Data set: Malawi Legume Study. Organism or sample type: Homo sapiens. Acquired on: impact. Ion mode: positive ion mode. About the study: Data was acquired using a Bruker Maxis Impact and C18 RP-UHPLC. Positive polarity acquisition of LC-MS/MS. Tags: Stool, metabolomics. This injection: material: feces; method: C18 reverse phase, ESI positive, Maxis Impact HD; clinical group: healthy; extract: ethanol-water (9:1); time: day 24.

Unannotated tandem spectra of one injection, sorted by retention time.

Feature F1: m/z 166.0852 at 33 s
strong (>30%): 120.0809
medium (5-30%): 84.9587 162.0121 166.0874
weak (<5%): 77.0340 102.9718 108.9619 109.0671 121.0810 125.9887 131.0254 131.0472 147.0285 149.0579 150.0683 151.9903

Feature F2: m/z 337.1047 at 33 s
strong (>30%): 337.1060
medium (5-30%): 164.9311 171.0247 205.0465 209.0440 232.0077 240.2352 258.0507 264.0701 272.8818 283.0313 284.0365 285.9567 287.0095 289.9098 293.9482 306.9607 314.7986 318.8568 320.1128 335.3965
weak (<5%): 216.1010 226.0434

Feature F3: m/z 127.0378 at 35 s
strong (>30%): 127.0392
medium (5-30%): 83.0865 84.9601 98.0156 98.9849 102.9722 115.9687
weak (<5%): 109.0155 110.0069 120.9811

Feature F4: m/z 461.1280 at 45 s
strong (>30%): 461.1240
medium (5-30%): 130.9994 148.9804 198.0396 263.0556 299.0737 301.8647 304.0565 309.0797 310.1714 320.8859 331.2092 368.9398 374.3484 375.0121 404.9805 425.4605 440.8483
weak (<5%): 213.1209 243.0162 248.9725 332.9681 339.1034 344.9771 361.2269 405.9567 418.0984 435.7028

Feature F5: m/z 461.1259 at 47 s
strong (>30%): 461.1260
medium (5-30%): 232.0402 249.0353 283.9691 299.0752 351.7965 379.0630
weak (<5%): 109.1005 137.0265 177.0185 213.1241 216.9778 231.0219 247.0536 250.0413 261.0740 319.1789 320.0198 326.9386 330.9041 332.4004 339.9127 355.2146 364.1071 383.0348 410.1171 428.9398 458.0881

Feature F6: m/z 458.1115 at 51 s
strong (>30%): 149.0210 181.0514 197.0402 230.1168 241.0686 259.0801 281.0613 321.0842 337.1605 439.0119 446.5356
medium (5-30%): 116.0674 136.0162 219.0176 223.0536 227.0528 244.8819 263.0490 294.1863 314.9511 351.1694 428.8790

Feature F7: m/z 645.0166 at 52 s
strong (>30%): 645.0151
medium (5-30%): 136.9310 140.0731 219.9805 290.0272 324.8532 337.0718 340.8722 344.0882 346.4172 369.0997 376.9254 387.9103 389.9786 414.8768 438.6577 455.9021 471.2568 482.9815 527.1773 539.1184 541.0227 566.8640 567.1037 570.7375 587.9607 610.9123 622.0396

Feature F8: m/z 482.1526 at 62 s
strong (>30%): 127.0352 129.0525 137.0562 140.0764 147.0638 170.9987 175.0739 184.1953 220.0177 230.9303 239.0472 245.0407 269.0691 281.0476 305.9398 326.1696 356.1588 360.9374 372.0528 374.0760 382.9583 433.9656 474.9960 479.2964 482.1577
medium (5-30%): 95.0830 187.0759 204.0822

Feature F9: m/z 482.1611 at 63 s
strong (>30%): 129.0524 145.0470 147.0627 186.9940 188.1216 251.0652 255.0384 255.1003 271.0615 320.0192 324.3074 332.9594 335.1309 366.3426 377.0050 377.4203 385.2504 454.9026 479.1509
medium (5-30%): 221.0823 306.9554 311.1252 343.1638 343.4093 349.1591 369.0675 412.9607 431.9263

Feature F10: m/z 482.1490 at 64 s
strong (>30%): 97.0267 127.0403 129.0516 147.0624 155.0733 160.0353 221.0775 247.1027 251.0393 265.1237 309.1219 337.0995 398.4844 403.8081 404.2423 410.1285 482.1528
medium (5-30%): 149.1530 197.0720 207.0539 224.8767 253.0560 308.9162 351.0206 374.0784 404.2817 453.1550 459.7629

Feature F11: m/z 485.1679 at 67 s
strong (>30%): 485.1642
medium (5-30%): 127.0350 219.0134 230.0482 327.0077 361.0908 376.8948 409.1236 429.0721 441.8056 454.1370
weak (<5%): 136.0590 253.1120 338.9664 339.2145 382.3350 383.3344 384.9432 426.7836 482.1642

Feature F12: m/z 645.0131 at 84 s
strong (>30%): 222.0037 256.8855 279.9794 320.9537 341.1045 350.9681 360.7768 363.1297 363.2232 414.9047 422.0076 428.8615 436.8808 464.7232 468.8488 469.8607 471.3362 486.8121 497.1023 541.1364 551.9277 556.0146 571.1210 595.8759 605.0968 645.0142
medium (5-30%): 556.1476

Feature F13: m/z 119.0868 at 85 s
strong (>30%): 96.9954 119.0881
medium (5-30%): 116.0006

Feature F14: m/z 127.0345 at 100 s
strong (>30%): 127.0379
medium (5-30%): 84.9603 102.9701
weak (<5%): 85.9670 96.0064 120.9819

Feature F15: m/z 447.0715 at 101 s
strong (>30%): 285.0204 287.0156
medium (5-30%): 91.0367 108.0284 121.0535 134.0603 156.0120 179.8969 180.9587 181.0377 228.8801 235.8666 254.1021 282.0500 286.0224 318.0659 327.8836 336.0680 347.0026 381.9495 389.2163 389.2591 399.4380 416.1959 428.8509 441.0876 445.2708 447.0749

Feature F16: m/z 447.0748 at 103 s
strong (>30%): 285.0208
medium (5-30%): 129.0480 147.0633 156.0116 158.0246 187.0814 209.0016 236.0900 250.9455 251.0152 251.8584 255.0974 264.9941 284.9709 287.0227 308.0495 327.0251 333.8957 338.2005 347.4085 357.0866 370.4286 392.3442 409.2141 426.9985 441.0852 443.1135 444.2993

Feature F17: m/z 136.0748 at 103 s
strong (>30%): 136.0747
medium (5-30%): 79.0555 89.0110 105.0316 112.9913

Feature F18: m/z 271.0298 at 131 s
strong (>30%): 156.0109
medium (5-30%): 92.0497 116.0272 120.0557 123.0386 124.9939 150.0650 172.0836 191.0359 199.9613 201.0013 218.0145 219.0641 226.9952 227.2021 244.0514 247.0880 253.0037 271.0331
weak (<5%): 120.0798 145.9153 152.0684 165.0174 205.2442 219.0194

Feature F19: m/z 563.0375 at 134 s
strong (>30%): 293.0135
medium (5-30%): 156.0111 294.0163 295.0099 311.0247
weak (<5%): 271.0306 363.0107

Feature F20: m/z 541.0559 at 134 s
strong (>30%): 156.0098 271.0312
medium (5-30%): 272.0337 273.0283
weak (<5%): 157.0125 158.0012 271.1081 345.0064 364.0072 494.9321

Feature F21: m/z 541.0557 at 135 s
strong (>30%): 156.0106 271.0301
medium (5-30%): 187.1065 240.1364 272.0284 273.0315 333.9511 350.2200 353.2181 355.4159 361.0847 362.9426 411.0520 442.3470 539.3191
weak (<5%): 157.0190 269.7075 272.0768 305.9605 351.0012 375.9958 394.0386 410.0228 445.8987 458.9385 510.1005 521.2574 539.2196

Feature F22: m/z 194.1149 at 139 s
strong (>30%): 135.0422 194.1161
medium (5-30%): 107.0485 116.9690 120.0740 121.0631 155.0087 168.0032 170.9425 170.9687 172.0378 174.0278 174.0548 177.0041 178.1040 188.9784 189.9992 190.7873

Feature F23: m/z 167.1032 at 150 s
strong (>30%): 84.9602 167.1039
medium (5-30%): 85.9441 118.9330 120.9815 125.9832 126.9920 143.9988 144.9446 145.0225 161.9805 162.0087 163.9922
weak (<5%): 100.9892 102.9701 123.0884 125.0816 126.9435 143.0323 149.0150 151.0074 152.9968 162.0706 164.0537

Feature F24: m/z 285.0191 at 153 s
strong (>30%): 156.0098 285.0229
medium (5-30%): 85.0270 92.0475 108.0426 110.0577 157.0012 186.0256 207.9796 216.0337 217.2723 224.0600 234.0438 262.0514 267.1338
weak (<5%): 83.0448 109.1014 131.0906 168.0085 184.0728 185.9496 188.0417 197.0128 215.0744 235.0464 252.0352 256.9850 281.0480

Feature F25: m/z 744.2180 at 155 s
strong (>30%): 163.0388 185.0277 598.1544 744.2084
medium (5-30%): 124.0376 129.0447 130.0845 155.0153 195.0147 204.0060 205.0599 257.0464 274.0746 275.0819 322.9675 325.0950 343.9988 422.0339 444.0940 489.5651 497.0650 514.5049 536.3892 545.5346 584.8169 599.1729 605.7504 652.1572

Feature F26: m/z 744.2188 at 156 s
strong (>30%): 163.0383 185.0272 274.0758 598.1577
medium (5-30%): 126.9684 135.0395 146.0321 155.0177 164.0394 167.0164 181.0521 195.0104 195.0641 416.9164 421.1573 459.9196 561.6702 580.1927 581.1326 582.1675 599.1904 599.2442 640.6226 643.2230 659.6555 672.8809 708.2191 740.3624

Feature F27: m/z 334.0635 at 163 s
strong (>30%): 334.0623
medium (5-30%): 83.0475 85.0291 111.1141 129.0518 135.0434 149.0579 162.0561 177.0134 184.0257 188.0409 189.0559 252.1498 252.7784 254.1592 255.0400 258.0994 259.2345 273.9938 284.8346 301.0005 303.0165 303.0510 304.0503 307.0640 321.0761 325.0153 325.0553

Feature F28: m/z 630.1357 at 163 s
strong (>30%): 303.0505 377.0157 395.0287 476.0843 630.1357
medium (5-30%): 85.0285 129.0542 147.0626 161.0125 203.0253 304.0455 324.0250 325.0309 331.1015 332.0982 334.0641 340.9945 359.0082 365.0847 396.0330 397.0315 419.0235 445.0463 476.5792 479.1136 504.0543 521.0694 558.1086

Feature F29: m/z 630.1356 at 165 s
strong (>30%): 219.0155 303.0499 331.1000 377.0157 395.0347 630.1341
medium (5-30%): 147.0710 174.9899 206.9676 215.1401 237.0273 274.0063 304.0461 340.9993 387.0650 393.0539 394.9922 399.0190 435.1487 469.1932 470.0477 476.0835 479.1174 485.5661 526.0451 555.7452 562.8579 565.4797

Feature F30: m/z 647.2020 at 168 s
strong (>30%): 647.1955
medium (5-30%): 137.0602 147.0701 197.1217 321.1003 337.1046 417.9803 421.7939 438.1360 499.8969 501.1370 533.9811 536.3148 548.3085 563.1479 569.1987 587.4861 644.0146 644.2133 645.0125
weak (<5%): 249.0564 326.0801 448.0355 473.1884 503.1325 506.1097 529.0832 561.0122

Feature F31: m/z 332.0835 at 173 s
strong (>30%): 163.0381 268.0617 332.0821
medium (5-30%): 85.0281 129.0543 135.0449 137.0568 145.0291 164.0407 197.0118 201.0068 211.0292 218.9952 219.0195 229.0417 237.0043 255.0177 259.0542 271.0468 273.0274
weak (<5%): 91.0542 128.9851 143.0011 170.9955 215.0255 239.0190 269.0338 269.0605

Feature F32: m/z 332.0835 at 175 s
strong (>30%): 163.0398 332.0860
medium (5-30%): 85.0285 85.1206 87.0453 131.0032 137.0552 140.9874 145.0277 147.0708 164.0405 170.9937 181.0202 201.0104 218.9956 219.0235 221.0182 229.0356 235.0372 255.0131 267.0284 267.1213 268.0621 273.0302 283.0433 320.0594 323.0839 324.9407

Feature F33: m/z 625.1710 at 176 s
strong (>30%): 622.0302
medium (5-30%): 163.0380 317.0650 540.0082 623.0321
weak (<5%): 245.9383 285.9523 287.9485 289.9376 302.0426 329.9556 331.9527 351.9650 413.9774 475.9919 477.9892 558.0165

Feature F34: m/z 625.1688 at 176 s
strong (>30%): 622.0292
medium (5-30%): 163.0392 317.0639 623.0322
weak (<5%): 245.9378 289.9437 325.0910 331.9524 393.9710 475.9893 477.9871 479.1248 540.0067

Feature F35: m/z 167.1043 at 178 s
strong (>30%): 84.9586 102.9694 143.9969 167.1053
medium (5-30%): 120.0788 125.9883 151.0060 162.0023 164.0707

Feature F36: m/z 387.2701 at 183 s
strong (>30%): 205.1303
medium (5-30%): 141.0714 153.0912 167.0567 178.1199 194.9832 206.1361 209.9675 234.1116 245.0716 246.1513 250.9464 252.9842 267.1423 280.2687 285.0771 297.1773 299.1056 305.0839 306.0825 308.0754 325.9448 327.0808 331.2087 343.1053 350.0729 360.1954 379.1441

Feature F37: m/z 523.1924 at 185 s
strong (>30%): 255.1111 301.1178
medium (5-30%): 147.0433 167.0766 177.0546 194.9902 198.0925 206.9770 210.0918 211.0888 226.0722 227.1203 241.0974 247.1485 256.1136 257.1354 283.1096 293.9494 302.1195 329.1472 334.9070 335.0807 347.1639 390.9710 401.0016 441.1267 441.2026 490.7336

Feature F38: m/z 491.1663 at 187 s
strong (>30%): 287.1377 315.1327 316.1382
medium (5-30%): 152.0701 171.7927 174.0288 182.0976 183.0942 194.9981 198.0213 199.0848 199.1249 216.0311 227.1202 243.1416 255.1110 257.1322 269.1335 286.1343 297.1189 299.1138 314.7176 317.1484 325.0992 433.0615 454.0587 466.6799
weak (<5%): 432.0711

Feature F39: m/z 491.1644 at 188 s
strong (>30%): 315.1338
medium (5-30%): 110.0746 142.9447 155.9332 191.0455 227.1236 229.0851 241.1266 252.9610 255.1092 268.0522 287.1459 294.7470 297.1185 298.7690 302.1534 308.1378 313.1864 316.1332 329.1014 348.0780 363.0548 365.0764 426.0504 427.9522 440.8424 445.9549 456.8937

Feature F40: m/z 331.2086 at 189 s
strong (>30%): 331.2094
medium (5-30%): 149.0593 329.1959
weak (<5%): 86.0989 129.1028 139.1517 197.0310 197.9570 205.0955 208.0732 212.0641 215.0412 216.1255 238.1021 263.0849 264.0632 269.2142 270.1751 273.0183 273.1673 283.1119 287.8717 301.1202 305.6804 310.0188 314.2488 315.1276 329.1520

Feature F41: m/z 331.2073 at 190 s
strong (>30%): 331.2102
medium (5-30%): 149.0571 254.9929 300.0280 329.1917
weak (<5%): 97.0245 128.0458 163.0910 169.1313 183.0161 211.0169 215.0714 215.1194 224.8808 226.8997 241.9793 251.0442 260.0283 265.8900 266.9921 271.0987 272.1193 273.0610 289.1030 305.1798 306.0251 313.9731 322.9933

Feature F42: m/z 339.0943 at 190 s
strong (>30%): 337.1047
medium (5-30%): 146.1039 177.0544 188.9935 200.0520 253.0519 303.0752 329.9537 331.2174
weak (<5%): 85.0213 136.0759 139.0874 154.9406 164.0413 200.0361 201.0008 203.0833 229.0717 235.0483 244.9627 249.0666 253.0935 268.0440 294.9099 294.9851 295.0833 300.9850 323.1606

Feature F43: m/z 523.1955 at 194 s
strong (>30%): 255.1128 301.1181 459.1405
medium (5-30%): 159.0897 161.1008 177.0570 180.9972 197.0847 211.0340 212.0583 239.0896 241.0979 252.0272 264.9561 283.1057 302.1160 347.1592 390.8887 398.3152 406.1355 451.5305 451.9353 460.1407 461.1473 463.8517 465.1168 477.1489 477.1818

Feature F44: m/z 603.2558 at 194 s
strong (>30%): 441.1994 442.2081
medium (5-30%): 145.0278 177.0533 178.0567 187.8937 205.0151 265.1571 275.0757 281.1906 310.1593 311.2094 367.0410 373.0507 420.2126 423.1869 423.4680 438.9108 460.1685 478.0164 478.8981 495.1743 507.2670 519.6303 527.5374 527.6218 528.0115 583.3168

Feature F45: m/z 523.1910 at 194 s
strong (>30%): 255.1105 283.1082 301.1185 459.1486
medium (5-30%): 153.0236 185.0542 197.0720 198.0868 199.0845 211.0864 213.0995 226.0742 239.0769 241.1024 242.1054 256.1181 284.1074 287.0592 302.1154 303.1201 348.1689 379.0495 379.4107 420.9831 460.1369 477.1116 477.1414 521.2928

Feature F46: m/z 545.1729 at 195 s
strong (>30%): 323.0989 369.1418 499.1341 545.1750
medium (5-30%): 103.9395 153.0162 163.0565 205.0217 297.1109 301.1176 303.1972 324.1100 333.9325 387.0592 389.0974 407.6692 410.0203 411.1630 431.1424 440.9885 443.1062 470.8819 471.7797 480.9540 482.1636 500.1348 515.0989 533.1262

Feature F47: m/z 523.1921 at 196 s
strong (>30%): 241.0963 283.1088 301.1167
medium (5-30%): 213.1017 226.0733 227.1166 240.0887 242.0944 255.1139 284.1102 302.1197 347.1573 459.1388 477.1539
weak (<5%): 183.0943 185.1046 193.0842 198.0823 210.0895 212.0979 224.0740 225.0639 227.0781 228.0860 229.0954 256.1113 303.1302 460.1410

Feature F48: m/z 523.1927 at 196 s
strong (>30%): 241.0981 283.1077 301.1185
medium (5-30%): 197.0736 198.0756 212.0951 213.1003 226.0720 227.1139 229.0986 240.0869 242.1008 255.1120 284.1112 302.1196 347.1641 459.1399 477.1532
weak (<5%): 172.0586 174.0917 184.1067 185.1099 223.0649 225.0632 273.1305 299.1024 303.1209 348.1672

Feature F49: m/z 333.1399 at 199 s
strong (>30%): 149.0585 283.1069 301.1180
medium (5-30%): 147.0409 153.1291 165.0888 174.0515 197.0722 199.1283 211.0832 212.1059 213.1026 213.1247 230.0730 238.0885 239.0701 241.0950 242.1074 255.1121 256.1143 267.9342 279.1279 290.9648 291.1051 299.0278 302.1211 331.2103 333.1427

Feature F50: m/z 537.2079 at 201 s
strong (>30%): 255.1131 297.1224 315.1341 361.1741 362.1784
medium (5-30%): 161.0797 226.0923 227.1179 228.1127 239.0793 240.0803 243.1068 256.1181 269.1282 284.1151 285.1219 287.0536 298.1332 343.1589 344.1638 349.0235 351.4123 360.1824 409.0482 413.1066 417.0349 425.8275 519.1923

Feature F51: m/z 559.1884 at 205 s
strong (>30%): 383.1592 559.1924
medium (5-30%): 117.9666 121.0853 176.0625 176.1409 177.0561 241.0970 242.9575 265.1056 287.0895 299.0665 324.1075 325.1087 383.8376 384.1641 386.1522 393.0528 403.1139 420.0879 467.0999 467.4298 470.0173 515.2374 518.2359 523.9149 525.1013 554.2343
